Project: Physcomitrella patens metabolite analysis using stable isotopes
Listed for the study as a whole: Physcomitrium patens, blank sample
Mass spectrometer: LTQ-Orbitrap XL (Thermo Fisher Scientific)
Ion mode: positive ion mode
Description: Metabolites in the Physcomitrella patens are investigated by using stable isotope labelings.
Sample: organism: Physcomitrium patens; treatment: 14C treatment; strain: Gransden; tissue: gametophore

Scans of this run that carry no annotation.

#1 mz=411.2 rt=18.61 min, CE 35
mass: 394.1, 145.1, 393.5, 376.0, 163.1, 332.2, 146.2, 375.2, 125.1, 358.0
Abundance: 100, 85, 57, 40, 34, 10, 9, 9, 7, 7

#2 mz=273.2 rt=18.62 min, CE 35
mass: 100.0, 229.3, 170.1, 231.2, 86.2, 85.0, 102.1
Abundance: 100, 21, 15, 15, 3, 3, 3

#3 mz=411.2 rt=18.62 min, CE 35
mass: 394.9, 145.1, 404.1, 377.1, 163.1, 146.2, 333.2, 376.5, 404.8, 390.2
Abundance: 100, 49, 35, 20, 15, 9, 8, 7, 7, 6

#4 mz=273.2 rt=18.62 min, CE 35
mass: 100.0, 101.1, 230.1, 232.2, 171.2, 170.1, 86.1, 231.3, 85.0, 186.1
Abundance: 100, 60, 31, 19, 18, 10, 6, 4, 4, 4

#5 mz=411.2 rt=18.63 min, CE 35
mass: 393.1, 145.0, 374.9, 163.0, 392.4, 331.2, 394.0, 125.1, 127.2, 357.0
Abundance: 100, 98, 51, 37, 29, 15, 12, 7, 7, 6

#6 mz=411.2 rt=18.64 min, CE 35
mass: 393.9, 145.1, 376.0, 163.0, 332.1, 146.1, 375.3, 125.1, 127.2, 349.9
Abundance: 100, 60, 27, 17, 8, 7, 6, 4, 3, 3

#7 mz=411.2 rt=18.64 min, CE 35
mass: 395.2, 145.1, 404.1, 376.9, 394.4, 163.2, 146.2, 333.2, 351.0, 353.0
Abundance: 100, 63, 31, 26, 24, 18, 8, 7, 7, 7

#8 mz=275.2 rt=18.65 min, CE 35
mass: 100.0, 229.3, 231.1, 170.1, 86.2, 257.2, 85.0
Abundance: 100, 24, 17, 16, 4, 3, 3

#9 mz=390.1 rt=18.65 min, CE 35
mass: 233.1, 337.0, 191.1, 189.0, 319.1, 354.9, 149.1, 301.0, 215.2, 266.1
Abundance: 100, 99, 98, 77, 61, 39, 39, 38, 27, 23

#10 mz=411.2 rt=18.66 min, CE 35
mass: 392.9, 145.1, 374.9, 163.0, 331.2, 394.1, 349.1, 125.2, 127.2, 357.1
Abundance: 100, 85, 36, 26, 10, 9, 5, 5, 4, 4

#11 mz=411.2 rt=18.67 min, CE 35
mass: 394.1, 145.1, 393.4, 376.1, 163.0, 332.1, 375.1, 353.3, 125.2, 349.8
Abundance: 100, 86, 46, 38, 26, 13, 9, 9, 7, 6

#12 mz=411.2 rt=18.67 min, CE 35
mass: 395.2, 404.1, 145.1, 376.9, 394.5, 353.3, 283.2, 354.3, 163.1, 284.1
Abundance: 100, 56, 53, 32, 27, 26, 24, 22, 19, 13

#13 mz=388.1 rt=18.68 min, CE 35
mass: 337.0, 233.1, 191.1, 189.1, 319.1, 301.0, 354.9, 149.2, 215.0, 380.5
Abundance: 100, 94, 92, 72, 60, 39, 36, 35, 26, 25

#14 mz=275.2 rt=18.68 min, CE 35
mass: 100.0, 229.2, 170.1, 231.1, 85.0, 188.2, 215.1, 258.1, 102.1, 86.1
Abundance: 100, 24, 17, 15, 4, 4, 3, 3, 3, 3

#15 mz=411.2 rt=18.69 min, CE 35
mass: 393.0, 145.1, 374.9, 163.1, 394.0, 392.3, 353.3, 283.3, 331.3, 356.9
Abundance: 100, 97, 47, 34, 17, 17, 15, 13, 12, 7

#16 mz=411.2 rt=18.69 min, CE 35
mass: 394.1, 145.0, 353.3, 283.2, 376.0, 393.4, 163.0, 325.3, 332.2, 146.2
Abundance: 100, 70, 64, 44, 37, 27, 25, 13, 10, 7

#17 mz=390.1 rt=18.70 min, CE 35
mass: 233.1, 336.9, 191.1, 318.9, 189.1, 301.1, 355.0, 149.0, 380.4, 266.1
Abundance: 100, 97, 97, 76, 74, 41, 38, 35, 33, 25

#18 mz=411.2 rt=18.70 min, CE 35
mass: 353.2, 283.2, 354.3, 284.2, 395.1, 325.3, 145.1, 326.3, 376.9, 404.3
Abundance: 100, 84, 63, 35, 28, 22, 13, 12, 9, 8

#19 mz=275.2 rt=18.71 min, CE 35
mass: 100.0, 229.2, 170.2, 231.2, 188.2, 154.2, 187.1, 258.2, 86.1, 169.0
Abundance: 100, 25, 18, 13, 8, 7, 7, 7, 5, 5

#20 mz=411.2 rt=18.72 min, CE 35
mass: 353.2, 393.0, 145.1, 283.3, 375.0, 163.1, 392.4, 325.3, 331.2, 394.1
Abundance: 100, 95, 91, 77, 48, 33, 27, 21, 14, 14

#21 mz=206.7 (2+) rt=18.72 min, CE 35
mass: 130.1, 224.2, 126.1, 131.1, 225.3, 240.2, 173.2, 341.2, 283.2, 241.3
Abundance: 100, 67, 18, 14, 14, 7, 7, 6, 4, 2

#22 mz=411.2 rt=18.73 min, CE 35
mass: 353.2, 283.2, 393.9, 325.3, 145.2, 376.1, 163.1, 402.6, 375.4
Abundance: 100, 75, 29, 21, 16, 7, 6, 2, 2

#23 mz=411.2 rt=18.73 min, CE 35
mass: 353.2, 283.2, 354.3, 284.2, 325.3, 326.3, 395.0, 145.1, 376.8, 404.4
Abundance: 100, 76, 48, 30, 21, 10, 8, 4, 2, 2

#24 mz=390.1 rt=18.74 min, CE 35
mass: 336.9, 191.1, 233.1, 189.1, 319.1, 380.5, 301.1, 355.0, 149.0, 206.8
Abundance: 100, 89, 79, 70, 58, 51, 42, 36, 35, 32

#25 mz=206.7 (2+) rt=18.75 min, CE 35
mass: 130.1, 224.2, 131.1, 225.2, 126.1, 240.2, 132.0, 226.2, 173.2, 341.3
Abundance: 100, 63, 27, 25, 18, 7, 7, 6, 6, 6

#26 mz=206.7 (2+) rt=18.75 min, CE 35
mass: 130.1, 131.0, 225.2, 224.3, 126.1, 132.1, 226.3, 127.2, 342.3, 241.2
Abundance: 100, 77, 63, 58, 25, 21, 20, 9, 9, 8

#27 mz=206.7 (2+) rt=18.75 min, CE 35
mass: 131.1, 130.1, 225.2, 132.1, 226.2, 224.2, 126.1, 127.1, 133.1, 227.3
Abundance: 100, 72, 71, 54, 51, 39, 23, 20, 15, 15

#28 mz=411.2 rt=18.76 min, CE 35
mass: 392.9, 145.2, 375.0, 163.1, 402.3, 331.2, 125.1, 271.2, 349.0, 249.0
Abundance: 100, 53, 35, 24, 11, 9, 6, 5, 5, 4

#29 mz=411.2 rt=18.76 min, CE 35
mass: 353.2, 283.2, 325.3, 394.1, 145.1
Abundance: 100, 75, 22, 7, 4

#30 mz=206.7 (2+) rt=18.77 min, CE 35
mass: 130.1, 224.2, 131.0, 225.2, 126.1, 132.1, 226.2, 240.2, 173.2, 127.2
Abundance: 100, 65, 27, 23, 19, 7, 7, 7, 6, 5

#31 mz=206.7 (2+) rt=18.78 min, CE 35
mass: 130.1, 131.1, 225.2, 224.2, 126.1, 226.3, 132.1, 127.2, 173.2, 241.2
Abundance: 100, 72, 62, 56, 23, 22, 20, 10, 7, 7

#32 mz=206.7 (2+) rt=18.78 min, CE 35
mass: 131.0, 130.1, 225.2, 132.1, 226.2, 224.3, 126.1, 127.2, 227.2, 133.2
Abundance: 100, 86, 77, 61, 55, 41, 19, 19, 17, 17

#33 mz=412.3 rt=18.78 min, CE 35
mass: 353.2, 283.2, 325.3, 394.2
Abundance: 100, 75, 22, 3

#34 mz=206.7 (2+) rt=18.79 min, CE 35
mass: 131.1, 132.1, 226.2, 225.2, 130.1, 133.1, 227.2, 224.3, 126.1, 127.1
Abundance: 100, 88, 81, 68, 58, 45, 40, 33, 23, 21

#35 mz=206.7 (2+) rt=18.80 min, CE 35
mass: 130.0, 224.2, 131.1, 225.2, 126.1, 132.1, 226.3, 173.2, 240.2, 127.2
Abundance: 100, 63, 30, 25, 22, 8, 8, 7, 6, 5

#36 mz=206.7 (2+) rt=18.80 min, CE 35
mass: 130.1, 131.1, 225.2, 224.2, 126.1, 132.1, 226.2, 127.1, 342.3, 241.1
Abundance: 100, 79, 64, 54, 24, 22, 20, 9, 8, 7

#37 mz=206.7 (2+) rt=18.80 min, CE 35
mass: 131.0, 130.1, 225.2, 226.2, 132.1, 224.3, 126.1, 227.3, 127.1, 133.1
Abundance: 100, 77, 77, 65, 59, 40, 21, 20, 15, 13

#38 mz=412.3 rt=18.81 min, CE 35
mass: 353.3, 283.2, 325.3
Abundance: 100, 74, 22

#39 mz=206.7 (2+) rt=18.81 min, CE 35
mass: 131.1, 132.1, 226.2, 130.0, 225.2, 133.1, 227.2, 224.3, 126.2, 127.1
Abundance: 100, 82, 71, 54, 53, 37, 35, 28, 19, 16

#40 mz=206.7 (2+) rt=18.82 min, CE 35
mass: 130.1, 224.2, 131.2, 225.2, 126.1, 132.1, 173.2, 240.3, 226.2, 341.3
Abundance: 100, 67, 30, 26, 20, 9, 8, 7, 7, 6

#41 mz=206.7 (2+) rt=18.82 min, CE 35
mass: 130.1, 131.0, 225.2, 224.2, 126.1, 132.1, 226.2, 342.3, 127.1, 241.3
Abundance: 100, 72, 64, 50, 24, 22, 21, 10, 10, 8

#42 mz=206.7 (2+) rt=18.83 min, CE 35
mass: 131.0, 130.1, 225.2, 132.1, 226.2, 224.3, 126.1, 127.1, 227.2, 133.2
Abundance: 100, 78, 69, 54, 53, 40, 24, 17, 17, 14

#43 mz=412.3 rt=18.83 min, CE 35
mass: 353.3, 283.2, 325.3
Abundance: 100, 72, 21

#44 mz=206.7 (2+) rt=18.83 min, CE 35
mass: 131.1, 132.1, 226.2, 225.2, 130.0, 133.0, 227.2, 224.2, 127.1, 126.1
Abundance: 100, 77, 74, 62, 59, 38, 36, 22, 19, 16

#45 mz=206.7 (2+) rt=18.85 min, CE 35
mass: 130.1, 224.2, 131.0, 225.2, 126.2, 226.2, 132.1, 173.2, 341.3, 240.2
Abundance: 100, 62, 31, 21, 21, 10, 9, 7, 6, 6

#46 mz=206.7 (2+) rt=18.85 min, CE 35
mass: 130.1, 131.0, 225.2, 224.2, 226.2, 132.1, 126.1, 127.1, 241.2, 173.2
Abundance: 100, 76, 67, 58, 24, 22, 20, 10, 9, 8

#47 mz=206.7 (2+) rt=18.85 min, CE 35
mass: 131.1, 130.1, 225.2, 226.2, 132.1, 224.2, 126.2, 127.1, 133.1, 227.2
Abundance: 100, 83, 68, 56, 56, 39, 19, 17, 14, 14

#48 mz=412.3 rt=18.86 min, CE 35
mass: 353.3, 283.2, 325.3, 206.9
Abundance: 100, 78, 20, 2

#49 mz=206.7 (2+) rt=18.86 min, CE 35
mass: 131.1, 132.1, 226.2, 225.2, 130.0, 227.2, 133.1, 126.1, 224.2, 127.1
Abundance: 100, 83, 77, 66, 60, 40, 37, 23, 23, 19

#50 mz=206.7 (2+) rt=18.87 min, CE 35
mass: 130.0, 224.2, 131.1, 225.2, 126.2, 226.2, 240.2, 132.2, 173.2, 341.3
Abundance: 100, 59, 26, 26, 21, 8, 8, 6, 6, 5

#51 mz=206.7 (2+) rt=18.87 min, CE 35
mass: 130.0, 131.1, 225.2, 224.2, 132.1, 126.1, 226.2, 127.1, 241.2, 342.3
Abundance: 100, 78, 68, 55, 22, 21, 19, 10, 10, 7

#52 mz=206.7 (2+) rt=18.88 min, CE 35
mass: 131.1, 130.1, 225.2, 132.1, 226.2, 224.3, 126.1, 127.1, 227.2, 133.1
Abundance: 100, 76, 71, 51, 50, 40, 21, 16, 16, 16

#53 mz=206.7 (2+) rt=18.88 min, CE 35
mass: 131.0, 132.1, 226.2, 225.1, 130.0, 227.3, 133.1, 224.2, 127.1, 126.1
Abundance: 100, 89, 70, 62, 57, 40, 38, 24, 20, 19

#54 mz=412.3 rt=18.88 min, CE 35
mass: 353.2, 283.2, 325.3, 394.0, 272.2, 206.9, 271.1
Abundance: 100, 71, 20, 3, 3, 2, 2

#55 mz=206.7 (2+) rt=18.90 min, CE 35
mass: 130.1, 224.2, 131.0, 225.2, 126.1, 132.1, 240.2, 341.2, 173.2, 226.3
Abundance: 100, 65, 31, 27, 20, 9, 7, 7, 7, 6

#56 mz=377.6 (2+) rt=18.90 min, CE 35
mass: 369.8, 318.1, 309.3, 635.2, 355.9, 318.8, 617.2, 519.2, 364.5, 220.1
Abundance: 100, 22, 10, 5, 4, 3, 3, 2, 2, 2

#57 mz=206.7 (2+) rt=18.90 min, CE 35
mass: 130.1, 131.1, 225.2, 224.2, 126.1, 226.2, 132.0, 127.2, 241.2, 173.2
Abundance: 100, 80, 68, 55, 25, 24, 19, 10, 9, 8

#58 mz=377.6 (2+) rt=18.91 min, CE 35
mass: 369.9, 318.3, 370.8, 309.4, 355.9, 635.1, 220.2, 319.4
Abundance: 100, 26, 10, 9, 5, 4, 2, 2

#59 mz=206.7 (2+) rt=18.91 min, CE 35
mass: 131.0, 130.0, 225.2, 132.1, 226.1, 224.2, 126.1, 127.1, 227.3, 133.1
Abundance: 100, 71, 67, 57, 56, 37, 23, 17, 15, 13

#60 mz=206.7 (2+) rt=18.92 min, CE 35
mass: 130.0, 224.2, 131.0, 225.2, 126.1, 173.2, 132.1, 226.2, 240.3, 341.2
Abundance: 100, 68, 32, 27, 20, 9, 9, 9, 7, 6
